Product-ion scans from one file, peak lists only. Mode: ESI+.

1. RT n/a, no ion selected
vs, 50-100%: 765.70.

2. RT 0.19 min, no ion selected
vs, 50-100%: 732.17	732.45	732.72	760.11	760.42	760.73. s, 20-50%: 733.21	733.64	758.46	758.70	761.32	761.76	786.47	786.69.

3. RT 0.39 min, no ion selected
vs, 50-100%: 732.36	732.65	760.52. s, 20-50%: 732.07	758.07	758.31	758.51	758.70	759.90	761.15	761.59	786.18	786.46	786.74.

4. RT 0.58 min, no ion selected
vs, 50-100%: 732.41	732.65	760.13	760.47	760.73	786.36	786.68. s, 20-50%: 732.00	732.21	758.60	761.17	761.58	786.12	787.70.

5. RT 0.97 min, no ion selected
vs, 50-100%: 732.37	760.41	760.82. s, 20-50%: 732.70	733.47	758.21	758.52	761.15	761.40	761.67	786.29	786.69	796.60. m, 5-20%: 733.72.

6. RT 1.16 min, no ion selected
vs, 50-100%: 732.11	732.59	760.21	760.51	760.73	786.22	786.46	786.73	796.47	796.73. s, 20-50%: 718.35	732.30	761.26	796.21.

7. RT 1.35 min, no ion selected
vs, 50-100%: 732.16	732.59	760.23	760.63	786.68. s, 20-50%: 733.46	733.73	758.11	758.30	758.63	761.25	761.63	786.28	796.45.

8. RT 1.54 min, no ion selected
vs, 50-100%: 732.21	732.60	760.24	760.65. s, 20-50%: 733.55	758.07	758.31	758.50	758.72	761.36	761.68	786.22	786.60. m, 5-20%: 759.52.

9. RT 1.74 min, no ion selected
vs, 50-100%: 732.22	732.59	760.52	760.79. s, 20-50%: 733.56	733.76	758.21	758.60	759.98	761.22	761.64	786.17	786.59	796.56.

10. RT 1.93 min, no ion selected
vs, 50-100%: 760.22	760.59. s, 20-50%: 732.16	732.46	732.70	758.39	758.72	761.27	761.64. m, 5-20%: 731.95	758.05	759.56	786.28	786.55.

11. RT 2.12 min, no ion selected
vs, 50-100%: 760.18	760.47	760.73. s, 20-50%: 732.00	732.31	732.63	759.91	761.11	761.35	761.67. m, 5-20%: 759.40	786.54	786.78	796.56.

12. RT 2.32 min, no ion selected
vs, 50-100%: 732.12	732.30	732.62	760.17	760.59. s, 20-50%: 733.12	733.36	733.65	758.45	761.16	761.60	786.38	786.59	786.81.

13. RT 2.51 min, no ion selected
vs, 50-100%: 760.21	760.41	760.68. s, 20-50%: 732.05	732.26	732.55	732.78	758.21	758.40	758.68	761.28	761.68	786.27	786.59.

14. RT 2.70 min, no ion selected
vs, 50-100%: 732.23	732.51	732.72	760.21	760.59	761.69. s, 20-50%: 733.42	733.72	758.30	758.61	761.37	761.85	786.52	796.62.

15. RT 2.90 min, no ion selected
vs, 50-100%: 732.21	732.61	760.21	760.40	760.62	760.78	761.36. s, 20-50%: 704.47	706.59	730.26	733.62	758.50	761.17	761.65.

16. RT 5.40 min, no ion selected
vs, 50-100%: 738.00.

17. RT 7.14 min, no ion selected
vs, 50-100%: 783.10.

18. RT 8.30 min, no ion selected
vs, 50-100%: 740.20.

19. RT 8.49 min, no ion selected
vs, 50-100%: 857.20.

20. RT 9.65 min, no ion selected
vs, 50-100%: 801.30.

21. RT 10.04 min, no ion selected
vs, 50-100%: 797.70.

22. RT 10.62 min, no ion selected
vs, 50-100%: 806.90.

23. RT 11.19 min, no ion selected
vs, 50-100%: 752.90.

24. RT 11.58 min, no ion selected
vs, 50-100%: 709.50. s, 20-50%: 803.70.

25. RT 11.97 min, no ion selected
vs, 50-100%: 824.30.

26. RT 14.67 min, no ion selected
vs, 50-100%: 794.20.

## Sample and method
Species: Homo sapiens
MS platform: SCIEX QTRAP 6500
Study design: Lipidomics of human U2OS osteosarcoma mitochondria and BAK-containing SMA nanodiscs to test how the local lipid environment changes during apoptosis induced by BH3-mimetic drugs. Healthy (control) and apoptotic mitochondria were compared, either as total mitochondria or as SMA-extracted nanodiscs, including GFP-BAK pulldowns.
Sample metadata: treatment: untreated control; genotype: wild type; medium: DMEM with 10% FBS; material: mitochondrial SMA nanodiscs; strain: U2OS
Title: Lipidomics analyses in model membranes, isolated mitochondria and cellular systems to study how the local lipid environment affects BAX and BAK function during apoptosis.
